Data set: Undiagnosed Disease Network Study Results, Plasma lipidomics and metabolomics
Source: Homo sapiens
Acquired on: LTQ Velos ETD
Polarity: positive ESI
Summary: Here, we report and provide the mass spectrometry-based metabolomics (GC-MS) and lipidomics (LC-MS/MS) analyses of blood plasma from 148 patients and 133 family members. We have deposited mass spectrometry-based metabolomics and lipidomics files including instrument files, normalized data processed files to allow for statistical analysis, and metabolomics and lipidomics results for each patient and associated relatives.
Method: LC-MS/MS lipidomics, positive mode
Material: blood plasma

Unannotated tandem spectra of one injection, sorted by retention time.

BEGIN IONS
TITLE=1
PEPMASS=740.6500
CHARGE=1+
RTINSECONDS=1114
184.0552 999
185.0325 242
186.0219 87
599.5129 74
710.5229 86
711.1566 89
722.6964 130
END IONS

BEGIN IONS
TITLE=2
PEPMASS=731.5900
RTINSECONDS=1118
184.0728 999
185.0764 282
186.0769 104
END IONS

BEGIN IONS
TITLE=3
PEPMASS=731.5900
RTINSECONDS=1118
184.0579 999
185.0518 274
186.0677 112
713.6555 180
END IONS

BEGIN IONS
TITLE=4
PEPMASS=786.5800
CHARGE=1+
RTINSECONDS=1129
184.0730 999
185.0765 385
186.0773 366
187.0807 75
END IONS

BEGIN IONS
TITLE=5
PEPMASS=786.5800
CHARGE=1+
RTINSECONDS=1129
184.0627 999
185.0569 408
186.0675 377
187.0438 86
645.6111 212
743.6358 251
END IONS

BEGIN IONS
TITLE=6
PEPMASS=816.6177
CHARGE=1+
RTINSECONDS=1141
631.6208 147
675.6860 406
758.7313 999
END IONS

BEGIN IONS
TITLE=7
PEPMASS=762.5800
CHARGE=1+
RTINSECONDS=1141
184.0731 999
185.0767 447
186.0774 470
187.0808 95
END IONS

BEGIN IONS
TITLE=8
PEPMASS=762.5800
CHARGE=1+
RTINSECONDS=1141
184.0800 999
185.0775 485
186.0586 607
187.0989 110
END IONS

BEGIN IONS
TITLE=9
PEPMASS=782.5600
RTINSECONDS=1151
184.0204 685
598.4940 132
599.4893 76
721.5508 111
722.5031 999
723.5093 690
END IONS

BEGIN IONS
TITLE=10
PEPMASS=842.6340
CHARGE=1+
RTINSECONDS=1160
146.9814 263
162.8878 40
171.0287 53
184.0729 646
251.1464 43
387.1026 45
543.2953 43
601.4713 47
603.4172 43
637.5184 138
659.4992 999
757.1083 46
783.4920 113
810.6879 54
END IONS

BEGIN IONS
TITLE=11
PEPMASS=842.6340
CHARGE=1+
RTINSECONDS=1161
657.6815 51
659.5266 114
783.5275 999
784.6511 779
END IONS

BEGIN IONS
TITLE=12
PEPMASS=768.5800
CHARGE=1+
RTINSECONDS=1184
184.0637 999
185.0182 190
186.0519 42
527.3333 77
END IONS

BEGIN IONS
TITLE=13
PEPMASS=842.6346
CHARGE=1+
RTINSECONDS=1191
184.1174 108
458.4149 91
657.7881 218
659.5831 61
701.5458 139
782.7054 57
783.7090 678
784.7847 999
810.9062 51
824.6743 71
825.6920 57
END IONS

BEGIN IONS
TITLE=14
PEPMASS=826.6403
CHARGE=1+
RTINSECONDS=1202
184.0694 220
307.3763 94
462.4113 193
463.2424 120
464.4212 319
574.0122 63
589.6294 64
686.6282 67
691.2811 75
698.6520 70
751.4996 59
764.6435 117
766.6053 231
767.5152 995
768.7093 999
788.3701 75
790.6748 114
794.6744 307
797.2429 115
802.7795 74
808.8348 90
809.7089 78
END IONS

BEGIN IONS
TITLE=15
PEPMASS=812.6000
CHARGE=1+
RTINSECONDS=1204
184.0482 999
185.0179 183
752.5590 114
753.5245 79
END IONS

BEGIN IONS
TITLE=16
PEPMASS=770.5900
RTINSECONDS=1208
184.0550 999
185.0531 238
186.0581 63
END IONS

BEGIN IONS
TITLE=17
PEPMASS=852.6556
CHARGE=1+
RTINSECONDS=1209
184.1216 52
257.3065 70
464.5090 71
465.3500 57
490.4922 142
669.7443 197
670.5422 69
711.8297 41
735.8110 102
773.7400 46
791.9709 82
792.7744 211
793.6889 999
794.7222 795
806.6841 70
816.7334 111
822.9340 91
834.8751 110
END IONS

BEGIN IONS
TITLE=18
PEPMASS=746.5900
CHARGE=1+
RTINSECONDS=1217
184.0680 999
185.0430 227
186.0686 80
605.5211 108
623.5640 49
703.5009 625
746.6009 197
END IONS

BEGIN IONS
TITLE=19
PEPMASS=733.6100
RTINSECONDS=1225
184.0729 999
185.0766 239
186.0773 112
END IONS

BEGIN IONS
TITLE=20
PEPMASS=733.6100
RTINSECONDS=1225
184.0981 999
185.0625 281
186.0917 98
715.6539 160
END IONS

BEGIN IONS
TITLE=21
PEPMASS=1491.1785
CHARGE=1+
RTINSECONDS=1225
731.6721 479
760.6659 670
774.7047 81
943.7238 999
END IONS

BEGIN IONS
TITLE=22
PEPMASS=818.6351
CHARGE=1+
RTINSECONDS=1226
184.0502 112
759.6188 105
760.6321 999
END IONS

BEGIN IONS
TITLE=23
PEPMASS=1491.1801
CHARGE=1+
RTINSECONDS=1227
731.6135 279
732.6430 488
733.7048 270
746.6706 48
760.6145 406
761.6116 736
762.6249 401
774.6547 46
775.6210 85
943.6199 426
944.6486 999
945.7555 709
END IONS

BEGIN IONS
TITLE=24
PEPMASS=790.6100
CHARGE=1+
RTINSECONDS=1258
184.0729 999
185.0765 408
186.0772 438
187.0807 88
END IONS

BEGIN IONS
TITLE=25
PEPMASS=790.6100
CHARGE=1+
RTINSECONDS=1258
184.0712 999
185.0522 415
186.0385 384
187.0513 81
END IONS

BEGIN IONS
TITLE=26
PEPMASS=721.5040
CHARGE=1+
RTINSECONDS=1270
184.0826 999
185.0810 223
186.1124 46
283.2831 54
401.1783 54
575.5704 100
597.6145 96
661.5964 78
663.4357 44
END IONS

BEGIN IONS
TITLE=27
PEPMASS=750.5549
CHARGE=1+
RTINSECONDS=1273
184.0571 999
185.1648 176
364.2947 119
390.3802 111
392.3333 78
625.6221 459
626.5902 429
663.6878 60
707.6602 66
732.7237 45
END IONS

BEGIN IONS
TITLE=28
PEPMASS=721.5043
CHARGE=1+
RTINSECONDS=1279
184.0729 999
185.0766 236
186.0773 121
END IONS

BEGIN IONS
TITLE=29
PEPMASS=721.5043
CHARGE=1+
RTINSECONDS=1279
184.0550 999
185.0728 315
186.0675 99
END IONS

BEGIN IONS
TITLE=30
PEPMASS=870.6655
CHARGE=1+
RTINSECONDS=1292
490.4567 41
811.6091 209
812.6967 999
END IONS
